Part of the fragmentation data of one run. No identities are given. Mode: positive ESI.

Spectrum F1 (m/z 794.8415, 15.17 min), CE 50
MZ <- c(110.0715, 120.0805, 149.8390, 285.8878, 347.7706, 487.8985)
h <- c(100, 62, 73, 77, 68, 62)

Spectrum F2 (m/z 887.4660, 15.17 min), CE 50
MZ <- c(110.0715, 129.1026, 486.6972, 491.9025)
h <- c(100, 40, 29, 34)

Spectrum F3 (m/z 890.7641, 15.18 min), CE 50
MZ <- c(400.1603, 417.2137, 441.1930, 466.2778, 467.1857, 476.2611, 524.2512, 546.2592, 553.3083, 554.2850, 637.3260, 654.3587, 655.3629, 656.3610, 724.3730, 749.4432, 750.4311, 767.4407, 768.4468, 772.4243, 772.9353, 808.4463, 813.4252, 820.4767, 839.4331, 866.5079)
h <- c(22, 22, 24, 26, 29, 20, 31, 24, 37, 20, 34, 100, 40, 25, 26, 29, 22, 96, 43, 26, 27, 20, 32, 36, 20, 39)

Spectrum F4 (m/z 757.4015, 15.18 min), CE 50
MZ <- c(610.3222, 654.3556)
h <- c(72, 100)

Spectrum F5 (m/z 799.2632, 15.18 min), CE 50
MZ <- c(421.3900, 449.2466, 654.3683, 731.3854)
h <- c(56, 57, 100, 74)

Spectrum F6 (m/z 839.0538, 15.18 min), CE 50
MZ <- c(110.0708, 120.0804, 129.1022, 266.4884)
h <- c(100, 31, 41, 23)

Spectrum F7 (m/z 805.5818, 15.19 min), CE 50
MZ <- c(582.2656)
h <- c(100)

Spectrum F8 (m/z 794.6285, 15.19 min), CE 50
MZ <- c(110.0713, 154.1984, 417.1949, 422.1626, 431.3547, 730.1937)
h <- c(100, 54, 52, 63, 57, 63)

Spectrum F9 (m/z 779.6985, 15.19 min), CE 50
MZ <- c(682.6686, 727.7874)
h <- c(100, 92)

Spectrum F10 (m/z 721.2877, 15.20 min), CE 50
MZ <- c(721.2501, 748.5618, 864.2564)
h <- c(100, 56, 40)

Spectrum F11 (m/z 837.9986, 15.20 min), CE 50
MZ <- c(406.8998, 414.0775, 497.8477, 517.5624, 557.5986, 568.4981, 597.4691, 653.2640, 692.9088, 775.5806, 816.9868)
h <- c(88, 92, 99, 80, 83, 81, 89, 87, 82, 99, 100)

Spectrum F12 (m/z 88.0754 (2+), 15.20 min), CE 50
MZ <- c(41.2005, 43.0179, 46.7865, 58.8742, 70.0650, 88.0755, 115.0739, 120.5138)
h <- c(8, 15, 9, 7, 40, 100, 8, 8)

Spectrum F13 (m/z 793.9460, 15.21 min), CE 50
MZ <- c(85.7806, 96.1395, 110.0714, 123.1293, 149.0766, 228.4180)
h <- c(77, 77, 94, 90, 82, 100)

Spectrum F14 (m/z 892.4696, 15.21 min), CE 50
MZ <- c(477.3845, 654.3509, 726.4278)
h <- c(85, 100, 96)

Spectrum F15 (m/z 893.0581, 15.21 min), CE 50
MZ <- c(421.7632, 467.1866, 637.3409, 654.3589, 767.4426, 890.9551)
h <- c(51, 58, 56, 100, 92, 96)

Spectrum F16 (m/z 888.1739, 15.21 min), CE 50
MZ <- c(416.5762, 444.2032, 471.5702, 472.0248, 482.5506, 505.4012, 535.9239, 611.6558, 623.7524, 662.9663, 693.2861, 696.3570, 710.8050, 785.1440, 813.5328, 874.4599)
h <- c(87, 74, 65, 62, 72, 84, 86, 72, 76, 82, 76, 100, 75, 77, 75, 83)

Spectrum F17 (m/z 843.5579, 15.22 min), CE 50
MZ <- c(866.5121, 1037.5372, 1054.5906)
h <- c(75, 83, 100)

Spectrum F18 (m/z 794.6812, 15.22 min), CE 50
MZ <- c(91.4663, 306.7556)
h <- c(97, 100)

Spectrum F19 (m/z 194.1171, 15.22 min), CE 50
MZ <- c(58.0652, 107.0496, 135.0440, 194.1180)
h <- c(18, 23, 100, 53)

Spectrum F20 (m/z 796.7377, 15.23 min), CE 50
MZ <- c(412.2169, 467.1885, 491.9846, 538.2329, 553.3109, 559.2980, 654.3603, 656.3706, 713.3220, 734.4009, 767.4457, 768.4415, 772.4244)
h <- c(22, 34, 23, 28, 54, 24, 100, 56, 26, 32, 87, 37, 35)

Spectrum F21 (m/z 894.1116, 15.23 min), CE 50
MZ <- c(457.6163, 654.3680)
h <- c(78, 100)

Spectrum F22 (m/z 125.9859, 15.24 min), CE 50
MZ <- c(93.6898, 108.0448, 113.3974)
h <- c(36, 100, 38)

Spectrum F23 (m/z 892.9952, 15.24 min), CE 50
MZ <- c(439.2056, 472.0183, 580.2891, 598.5945, 636.3059, 637.8495, 637.9796, 654.3554, 681.3253, 717.3923, 767.4337)
h <- c(53, 58, 60, 51, 53, 51, 50, 92, 52, 62, 100)

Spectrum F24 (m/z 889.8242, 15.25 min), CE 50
MZ <- c(517.8567, 749.4429, 767.4402, 772.4247)
h <- c(70, 77, 100, 74)

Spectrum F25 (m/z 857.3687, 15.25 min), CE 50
MZ <- c(752.3317, 797.2455)
h <- c(100, 96)

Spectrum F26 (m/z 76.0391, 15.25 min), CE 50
MZ <- c(46.1382, 56.4592, 61.6645, 76.0394)
h <- c(63, 66, 63, 100)

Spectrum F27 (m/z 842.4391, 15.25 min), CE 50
MZ <- c(450.7493, 814.4295)
h <- c(79, 100)

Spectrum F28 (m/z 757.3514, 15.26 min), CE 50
MZ <- c(441.1921, 467.1863, 553.3144, 599.3427, 636.8462, 654.3528, 679.9667)
h <- c(47, 61, 55, 61, 64, 100, 46)

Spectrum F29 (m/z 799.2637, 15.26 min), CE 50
MZ <- c(592.8116, 654.3515, 749.4396, 767.4365, 796.2660)
h <- c(74, 81, 72, 95, 100)

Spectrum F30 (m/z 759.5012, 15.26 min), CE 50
MZ <- c(822.4156, 827.8765)
h <- c(99, 100)

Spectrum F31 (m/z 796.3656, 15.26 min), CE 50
MZ <- c(728.2050, 767.4377)
h <- c(93, 100)

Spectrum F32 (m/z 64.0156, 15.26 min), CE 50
MZ <- c(40.0228, 43.1303, 43.3423, 43.7887, 45.0566, 45.5788, 45.6862, 47.7438, 49.4272, 49.8272, 49.8983, 50.7589, 53.0636, 55.4443, 55.5696, 55.6122, 55.9512, 56.0532, 56.2068, 56.9619, 59.9249, 60.9966, 61.4161)
h <- c(71, 70, 73, 68, 73, 77, 73, 67, 75, 81, 86, 69, 74, 81, 77, 74, 72, 77, 100, 86, 65, 88, 76)

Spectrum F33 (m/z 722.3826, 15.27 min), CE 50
MZ <- c(86.0966, 94.1244, 110.0714, 120.0803, 129.1025, 171.7880, 214.0307, 473.9715, 566.5690)
h <- c(52, 38, 100, 53, 45, 37, 40, 38, 42)

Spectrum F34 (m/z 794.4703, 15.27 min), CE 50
MZ <- c(110.0712, 140.9777, 365.9126, 399.3108)
h <- c(100, 54, 66, 60)

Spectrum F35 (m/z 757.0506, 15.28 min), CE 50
MZ <- c(604.5203, 654.3608, 685.3591, 754.9550, 755.1510)
h <- c(56, 95, 59, 89, 100)

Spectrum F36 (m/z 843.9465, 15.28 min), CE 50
MZ <- c(492.2193, 654.3607, 737.0597, 767.4327)
h <- c(52, 100, 58, 75)

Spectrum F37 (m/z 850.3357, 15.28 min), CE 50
MZ <- c(639.6498, 725.4153, 748.4936)
h <- c(83, 88, 100)

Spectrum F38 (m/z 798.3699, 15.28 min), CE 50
MZ <- c(403.9542)
h <- c(100)

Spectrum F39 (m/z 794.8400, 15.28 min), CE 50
MZ <- c(94.2470, 110.0711, 192.1195)
h <- c(93, 100, 99)

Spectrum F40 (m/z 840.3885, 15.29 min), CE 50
MZ <- c(515.7616, 767.4456)
h <- c(47, 100)

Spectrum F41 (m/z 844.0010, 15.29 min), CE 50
MZ <- c(400.1673, 674.3394, 767.4395, 768.4404)
h <- c(55, 45, 100, 59)

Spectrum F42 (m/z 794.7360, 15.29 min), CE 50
MZ <- c(86.0964, 110.0715, 245.2493, 290.0241, 658.0974, 671.3258)
h <- c(39, 100, 33, 36, 39, 39)

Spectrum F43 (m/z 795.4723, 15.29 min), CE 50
MZ <- c(84.0808, 110.0708, 290.2255, 376.1537, 659.9701)
h <- c(53, 100, 41, 44, 44)

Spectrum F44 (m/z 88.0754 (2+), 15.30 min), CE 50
MZ <- c(43.0178, 44.8103, 59.0241, 62.8052, 70.0649, 74.8943, 88.0755, 89.8621, 93.7926, 113.0330, 114.8651, 120.7215, 122.2520)
h <- c(13, 7, 7, 7, 36, 7, 100, 7, 8, 7, 7, 8, 7)

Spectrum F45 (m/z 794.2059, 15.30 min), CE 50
MZ <- c(110.0714, 131.3736, 156.1150, 160.5281, 187.3982, 260.7644)
h <- c(100, 53, 48, 50, 52, 50)

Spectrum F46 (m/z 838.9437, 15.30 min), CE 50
MZ <- c(93.0448, 110.0711, 120.0810, 129.1025)
h <- c(28, 100, 58, 54)

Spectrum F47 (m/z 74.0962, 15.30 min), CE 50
MZ <- c(46.0650, 74.0964)
h <- c(11, 100)

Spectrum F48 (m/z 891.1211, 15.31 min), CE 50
MZ <- c(400.1638, 445.2081, 466.2738, 467.1873, 524.2473, 538.2230, 546.2553, 553.3099, 554.2879, 566.2932, 621.3419, 637.3356, 654.3576, 655.3605, 724.3702, 726.3838, 749.4454, 750.4376, 767.4376, 768.4439, 772.4255, 773.4172, 791.4062, 795.4088, 820.4890, 840.4396, 866.5050, 867.5137)
h <- c(30, 23, 20, 29, 21, 27, 22, 52, 27, 20, 25, 31, 100, 31, 21, 23, 30, 23, 90, 44, 45, 23, 20, 22, 42, 21, 41, 20)

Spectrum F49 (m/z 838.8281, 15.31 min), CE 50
MZ <- c(110.0712, 120.0811, 129.1027, 136.0759)
h <- c(100, 51, 40, 23)

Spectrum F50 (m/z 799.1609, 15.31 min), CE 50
MZ <- c(749.4445, 767.4372)
h <- c(84, 100)

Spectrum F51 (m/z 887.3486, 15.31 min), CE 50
MZ <- c(110.0716, 120.0809, 129.1026, 136.0762, 146.8999, 441.9940)
h <- c(100, 37, 42, 28, 20, 22)

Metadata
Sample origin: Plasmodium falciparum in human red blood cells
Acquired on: Thermo Orbitrap Exploris 240
Time: 8 h
Health: infected
Treatment: vehicle (DMSO)
Strain: PfD7-GFP
Material: red blood cells
This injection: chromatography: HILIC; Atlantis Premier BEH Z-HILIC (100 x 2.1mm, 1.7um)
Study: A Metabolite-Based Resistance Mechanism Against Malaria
